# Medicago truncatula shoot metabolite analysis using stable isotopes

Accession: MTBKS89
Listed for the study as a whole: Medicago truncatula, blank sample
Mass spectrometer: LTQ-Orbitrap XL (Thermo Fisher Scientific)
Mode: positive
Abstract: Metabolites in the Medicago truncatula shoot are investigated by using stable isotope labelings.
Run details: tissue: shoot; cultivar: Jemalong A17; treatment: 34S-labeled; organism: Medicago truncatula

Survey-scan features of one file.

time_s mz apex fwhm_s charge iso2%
1366 391.194 1.7e5 9 - -
1366 384.186 1.7e5 9 - -
1366 665.246 1.4e5 11 1 -
1366 401.132 1.0e5 9 - -
1368 395.191 5.3e5 8 1 -
1368 377.181 1.2e5 16 - -
1368 417.173 1.1e5 12 1 -
1370 609.218 6.5e5 9 1 -
1370 626.244 5.5e5 8 1 -
1370 697.308 3.6e5 10 1 -
1370 631.200 2.3e5 8 1 -
1370 324.086 1.6e5 9 - -
1370 697.272 1.3e5 20 1 -
1370 347.149 1.1e5 12 - -
1372 564.195 3.8e5 9 1 -
1372 933.373 3.2e5 7 1 -
1372 311.097 2.2e5 9 2 -
1372 605.317 2.1e5 11 1 -
1372 219.102 1.1e5 12 - -
1372 236.578 1.0e5 11 - -
1374 216.065 6.1e5 11 2 -
1374 375.165 4.5e5 11 1 -
1374 438.233 4.1e5 9 1 -
1374 145.122 3.6e5 13 - -
1374 431.123 1.7e5 9 1 -
1374 956.364 1.1e5 7 - -
1374 431.131 1.0e5 9 - -
1374 667.298 1.0e5 9 1 -
1374 535.236 1.0e5 15 1 -
1374 431.191 1.0e5 9 - -
1375 476.192 5.6e5 9 1 -
1375 699.287 4.1e5 9 1 8
1375 512.203 1.3e5 15 1 -
1375 651.266 1.1e5 11 1 -
1375 878.460 1.1e5 8 - -
1377 472.190 4.3e5 9 1 23
1377 274.623 4.1e5 10 2 -
1377 105.091 3.6e5 10 - -
1377 323.206 3.0e5 9 1 -
1377 267.144 2.5e5 8 - -
1377 488.238 1.9e5 6 - -
1377 329.160 1.9e5 8 - -
1377 553.217 1.4e5 10 - -
1377 347.170 1.1e5 10 - -
1377 425.181 9.6e4 10 - -
1379 813.187 1.8e5 8 1 -
1379 433.241 1.2e5 8 - -
1379 248.113 1.2e5 10 - -
1381 321.144 1.0e5 8 - -
1384 619.202 2.0e5 10 1 -
1384 430.171 1.5e5 8 - -
1384 654.239 1.4e5 10 - -
1384 395.134 1.1e5 8 - -
1384 669.239 1.1e5 10 - -
1384 1135.553 1.0e5 10 1 -
1386 182.190 6.2e5 8 1 -
1386 467.249 4.3e5 15 1 -
1386 399.153 1.9e5 10 - -
1386 422.229 1.7e5 10 - -
1387 145.122 4.9e5 9 1 -
1387 665.282 4.8e5 11 1 8
1387 357.154 2.4e5 9 1 -
1387 236.578 1.7e5 9 2 -
1387 521.332 1.2e5 9 1 -
1387 377.171 1.2e5 10 - -
1387 791.321 1.0e5 7 - -
1387 109.101 9.7e4 9 - -
1389 622.271 4.9e5 9 1 -
1389 438.233 4.8e5 9 1 -
1389 375.165 3.9e5 9 1 -
1389 207.138 2.9e5 9 1 -
1389 627.226 1.8e5 9 - -
1389 431.123 1.7e5 9 - -
1389 548.200 1.6e5 9 1 -
1389 225.148 1.6e5 11 - -
1389 940.369 1.5e5 7 1 -
1389 322.099 1.4e5 9 - -
1389 662.323 1.4e5 9 1 -
1389 127.112 1.1e5 9 - -
1391 555.265 2.8e5 9 1 -
1391 354.176 2.7e5 9 1 -
1391 572.291 1.9e5 9 1 -
1391 359.131 1.9e5 9 - -
1391 493.168 1.6e5 13 1 -
1391 711.287 1.5e5 9 1 -
1391 208.565 1.4e5 9 2 -
1391 577.247 1.1e5 7 - -
1391 683.312 1.0e5 7 - -
1393 445.171 1.3e5 8 - -
1393 341.138 1.3e5 8 - -
1393 538.228 1.2e5 8 - -
1395 102.034 3.8e5 299 - -
1397 184.003 1.1e5 146 - -
1397 431.191 1.1e5 10 - -
1399 395.191 5.4e5 8 1 -
1399 624.229 3.2e5 10 1 -
1399 377.181 2.2e5 8 - -
1399 493.134 1.6e5 8 - -
1399 769.198 1.4e5 8 1 -
1399 417.173 1.4e5 8 - -
1399 203.121 1.1e5 60 - -
1399 217.073 9.9e4 8 - -
1401 503.119 5.9e5 8 1 -
1401 589.192 3.7e5 10 1 -
1401 475.218 2.1e5 24 1 -
1401 484.239 2.0e5 10 - -
1401 656.255 1.4e5 10 - -
1401 1121.574 1.2e5 10 1 -
1401 379.139 1.2e5 10 - -
1401 629.184 1.0e5 8 - -
1401 559.181 1.0e5 8 - -
1403 450.197 6.7e5 12 1 -
1403 433.170 5.4e5 12 1 -
1403 393.188 4.5e5 10 1 -
1403 455.152 3.6e5 12 1 -
1403 753.166 3.0e5 10 1 -
1403 416.264 1.7e5 10 - -
1403 236.062 1.7e5 10 - -
1403 430.244 1.6e5 8 - -
1403 639.229 1.6e5 10 1 -
1403 191.143 1.4e5 10 - -
1403 225.594 1.2e5 10 - -
1403 381.129 9.6e4 10 - -
1405 378.166 2.2e5 8 - -
1405 229.073 2.1e5 10 - -
1405 682.261 1.5e5 12 1 -
1405 689.279 1.3e5 10 1 -
1405 383.121 1.0e5 10 - -
1407 327.131 3.4e5 10 1 -
1407 492.244 1.4e5 30 - -
1407 555.265 1.2e5 10 - -
1407 287.139 1.1e5 8 - -
1407 192.565 1.0e5 10 - -
1409 1253.616 3.9e5 8 1 25
1409 521.332 2.3e5 10 - -
1409 609.218 2.1e5 8 1 -
1409 543.314 1.8e5 10 - -
1409 483.280 1.7e5 8 - -
1409 646.285 1.4e5 8 2 -
1409 385.197 1.3e5 8 - -
1409 391.196 1.2e5 14 1 -
1409 626.245 9.8e4 10 - -
1411 321.144 5.7e5 10 1 -
1411 716.303 4.1e5 10 1 -
1411 348.150 2.3e5 10 2 -
1411 387.153 2.2e5 8 - -
1411 711.287 1.5e5 12 - -
1411 410.229 1.4e5 10 - -
1411 409.207 1.3e5 30 1 -
1413 367.123 4.5e5 10 2 -
1413 717.274 3.0e5 8 1 8
1413 663.266 1.6e5 12 1 -
1413 638.208 1.2e5 8 - -
1413 592.203 1.0e5 8 - -
1415 441.173 5.4e5 8 1 -
1415 419.191 3.6e5 8 1 -
1415 249.060 3.2e5 12 1 -
1415 517.316 2.5e5 8 1 13
1415 961.225 2.0e5 10 1 16
1415 354.176 1.8e5 10 - -
1415 679.369 1.7e5 10 - -
1415 231.050 1.6e5 12 - -
1415 374.217 1.4e5 10 - -
1415 696.395 1.3e5 8 - -
1415 464.176 1.1e5 8 - -
1415 359.131 1.0e5 10 - -
1417 455.152 3.8e5 11 1 -
1417 975.480 2.7e5 9 1 -
1417 573.238 2.2e5 8 2 -
1417 535.327 2.0e5 8 1 17
1417 1107.522 1.7e5 8 1 -
1417 1124.549 1.6e5 8 1 -
1417 236.062 1.1e5 8 - -
1417 431.155 1.1e5 13 - -
1417 829.422 1.0e5 8 - -
1417 931.214 1.0e5 8 - -
1419 554.187 3.6e5 9 1 -
1419 542.214 3.6e5 9 1 -
1419 537.160 2.9e5 9 1 -
1419 388.160 2.4e5 7 1 -
1419 393.116 1.3e5 7 - -
1419 559.142 1.2e5 9 - -
1419 607.333 9.5e4 9 - -
1421 267.144 6.2e5 10 1 5
1421 105.091 3.1e5 10 - -
1421 345.188 2.8e5 10 - -
1421 603.170 2.7e5 10 1 -
1421 161.154 2.7e5 10 - -
1421 340.233 2.6e5 10 - -
1421 194.544 1.6e5 12 - -
1421 315.134 1.5e5 9 - -
1421 181.080 1.5e5 10 - -
1421 130.065 1.1e5 10 - -
1421 640.297 9.9e4 10 - -
1421 193.525 9.7e4 10 - -
1423 308.124 6.4e5 10 1 -
1423 581.188 5.4e5 8 1 -
1423 273.087 4.9e5 10 1 -
1423 310.071 4.0e5 10 2 -
1423 245.092 2.2e5 10 - -
